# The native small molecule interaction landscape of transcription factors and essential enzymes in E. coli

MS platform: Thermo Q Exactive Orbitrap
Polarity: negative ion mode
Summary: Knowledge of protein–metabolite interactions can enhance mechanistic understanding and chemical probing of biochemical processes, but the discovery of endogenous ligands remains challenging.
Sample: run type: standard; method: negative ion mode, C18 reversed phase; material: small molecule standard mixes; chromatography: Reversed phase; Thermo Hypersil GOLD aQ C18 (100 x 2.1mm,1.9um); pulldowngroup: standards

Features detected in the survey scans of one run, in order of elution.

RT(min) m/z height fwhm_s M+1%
1.81 289.035 8.0e3 17 -
1.81 282.891 7.5e3 36 -
1.81 256.990 7.5e3 22 -
1.81 344.996 6.1e3 8 -
1.81 558.778 5.9e3 10 -
1.81 182.945 5.7e3 13 -
1.81 183.102 5.4e3 20 -
1.83 213.076 1.2e4 56 -
1.83 278.069 7.1e3 20 -
1.83 252.945 5.6e3 6 -
1.83 314.963 5.2e3 8 -
1.85 208.061 3.1e4 9 -
1.85 273.029 7.4e3 41 -
1.85 396.939 6.5e3 28 -
1.85 239.913 5.7e3 25 -
1.87 267.019 3.6e4 34 -
1.87 189.066 1.8e4 7 -
1.87 279.036 1.4e4 28 -
1.87 247.978 1.3e4 35 -
1.87 492.945 1.1e4 16 -
1.87 233.043 1.0e4 29 -
1.87 244.998 6.5e3 26 -
1.87 181.071 5.7e3 8 -
1.89 360.991 5.3e4 9 -
1.89 213.015 4.6e4 26 -
1.89 315.001 3.0e4 7 -
1.89 332.990 2.6e4 7 -
1.89 378.983 2.3e4 7 -
1.89 376.963 2.2e4 8 -
1.89 237.008 2.0e4 7 -
1.89 328.981 2.0e4 8 -
1.89 498.919 1.9e4 8 -
1.89 228.066 1.8e4 5 -
1.89 341.892 1.8e4 8 -
1.89 314.986 1.7e4 7 -
1.89 233.030 1.5e4 29 -
1.89 292.948 1.4e4 8 -
1.89 417.130 1.4e4 11 -
1.89 375.005 1.3e4 4 -
1.89 286.982 1.3e4 31 -
1.89 277.038 1.3e4 5 -
1.89 462.948 1.1e4 7 -
1.89 544.924 1.1e4 7 -
1.89 287.035 1.0e4 4 -
1.89 561.023 1.0e4 4 -
1.89 299.006 9.5e3 25 -
1.89 355.016 9.3e3 4 -
1.89 385.060 9.0e3 4 -
1.89 309.922 8.8e3 4 -
1.89 553.146 6.7e3 4 -
1.89 339.104 6.2e3 16 -
1.89 510.833 5.6e3 10 -
1.90 394.960 1.1e5 8 13
1.90 447.061 1.0e5 7 21
1.90 151.039 7.9e4 9 10
1.90 249.038 4.9e4 7 -
1.90 431.066 4.2e4 8 27
1.90 345.013 3.9e4 8 25
1.90 347.113 3.7e4 8 -
1.90 414.967 3.4e4 9 -
1.90 430.937 2.9e4 7 -
1.90 474.971 2.7e4 8 -
1.90 424.989 2.7e4 7 26
1.90 326.980 2.6e4 7 -
1.90 401.055 2.4e4 7 -
1.90 524.918 2.4e4 7 -
1.90 490.948 2.2e4 9 -
1.90 242.082 2.2e4 5 -
1.90 366.966 2.1e4 7 -
1.90 378.996 2.1e4 8 -
1.90 362.988 2.1e4 25 -
1.90 384.932 2.1e4 7 -
1.90 343.889 2.0e4 7 -
1.90 290.951 1.9e4 8 -
1.90 577.018 1.9e4 5 -
1.90 437.032 1.9e4 4 -
1.90 317.103 1.9e4 8 -
1.90 272.985 1.9e4 8 -
1.90 368.961 1.8e4 8 -
1.90 285.002 1.7e4 7 -
1.90 283.013 1.7e4 8 -
1.90 445.045 1.7e4 5 -
1.90 329.978 1.4e4 7 -
1.90 304.095 1.3e4 4 -
1.90 299.950 1.3e4 7 -
1.90 398.989 1.3e4 8 -
1.90 531.013 1.3e4 4 -
1.90 172.006 1.2e4 58 -
1.90 350.962 1.2e4 8 -
1.90 522.920 1.2e4 5 -
1.90 508.922 1.1e4 15 -
1.90 237.979 1.0e4 5 -
1.90 444.943 1.0e4 7 -
1.90 432.934 1.0e4 4 -
1.90 239.009 9.8e3 7 -
1.90 421.037 9.6e3 5 -
1.90 316.095 9.5e3 7 -
1.90 508.941 9.4e3 5 -
1.90 620.906 9.4e3 4 -
1.90 506.922 9.1e3 8 -
1.90 274.982 8.5e3 4 -
1.90 382.939 8.0e3 5 -
1.90 267.036 8.0e3 5 -
1.90 286.999 8.0e3 4 -
1.90 606.873 7.8e3 5 -
1.90 162.215 7.2e3 4 -
1.90 280.976 6.8e3 5 -
1.90 285.009 6.7e3 4 -
1.90 482.941 6.0e3 4 -
1.92 289.072 3.5e4 75 -
1.92 179.034 2.3e4 44 -
1.92 333.098 1.9e4 7 -
1.92 303.087 1.3e4 9 -
1.92 173.956 1.2e4 79 -
1.92 308.920 1.0e4 4 -
1.92 410.933 8.8e3 4 -
1.92 173.044 8.5e3 56 -
1.92 314.917 8.4e3 35 -
1.92 211.061 8.0e3 7 -
1.92 366.934 6.2e3 4 -
1.92 155.946 5.5e3 48 -
1.92 317.831 5.4e3 12 -
1.94 287.093 2.3e4 7 -
1.94 378.966 1.8e4 28 -
1.94 176.071 1.5e4 5 -
1.94 398.972 1.3e4 35 -
1.94 303.051 8.2e3 40 -
1.94 164.998 7.8e3 20 -
1.94 301.072 7.0e3 14 -
1.94 167.070 6.8e3 23 -
1.94 428.965 6.6e3 10 -
1.96 197.045 7.1e3 8 -
1.98 331.082 1.0e4 7 -
1.98 394.891 8.0e3 23 -
1.98 405.839 6.6e3 14 -
1.98 164.983 5.7e3 22 -
1.98 196.905 5.2e3 14 -
2.00 424.971 5.0e4 32 17
2.00 284.985 3.1e4 34 -
2.00 196.024 1.1e4 12 -
2.00 274.956 1.0e4 38 -
2.00 394.938 8.8e3 28 -
2.00 402.916 7.6e3 18 -
2.00 406.837 6.6e3 48 -
2.00 415.071 6.6e3 13 -
2.00 344.996 6.1e3 17 -
2.00 172.885 5.0e3 12 -
2.01 328.898 1.7e4 25 -
2.01 486.793 1.5e4 45 -
2.01 346.864 1.2e4 48 -
2.01 300.895 9.9e3 21 -
2.01 396.976 7.8e3 31 -
2.01 400.828 7.2e3 18 -
2.01 374.846 6.7e3 18 -
2.03 162.055 2.3e4 6 -
2.03 244.887 7.9e3 17 -
2.03 191.945 5.3e3 12 -
2.05 263.938 8.6e3 19 -
2.05 172.097 7.4e3 20 -
2.05 414.942 7.2e3 32 -
2.05 558.778 7.2e3 14 -
2.05 261.943 6.7e3 5 -
2.05 362.904 6.4e3 18 -
2.05 241.933 6.1e3 22 -
2.05 422.849 6.1e3 17 -
2.07 190.050 6.8e4 15 -
2.07 412.850 1.6e4 47 -
2.07 274.003 1.4e4 9 -
2.07 458.817 9.6e3 22 -
2.07 419.896 8.5e3 46 -
2.07 273.098 8.1e3 33 -
2.07 257.910 8.0e3 73 -
2.07 452.845 7.8e3 8 -
2.07 371.891 7.1e3 22 -
2.07 322.866 7.1e3 14 -
2.07 262.898 6.9e3 18 -
2.07 248.936 6.3e3 13 -
2.07 376.918 6.3e3 19 -
2.09 210.949 7.3e3 13 -
2.12 240.890 1.5e4 53 -
2.12 506.798 1.1e4 21 -
2.12 352.065 1.0e4 9 -
2.12 198.931 9.4e3 73 -
2.12 438.863 8.9e3 22 -
2.12 450.844 8.5e3 40 -
2.12 330.894 7.9e3 21 -
2.12 530.841 7.6e3 11 -
2.12 352.898 7.4e3 18 -
2.12 378.882 7.4e3 26 -
2.12 518.822 7.1e3 15 -
2.12 393.897 6.8e3 13 -
2.12 412.821 6.6e3 11 -
2.12 295.031 6.2e3 7 -
2.12 239.913 6.1e3 9 -
2.12 478.806 5.9e3 10 -
2.12 454.856 5.9e3 19 -
2.12 490.789 5.7e3 6 -
2.12 250.874 5.6e3 7 -
2.14 153.055 5.6e4 36 11
2.14 260.902 1.2e4 79 -
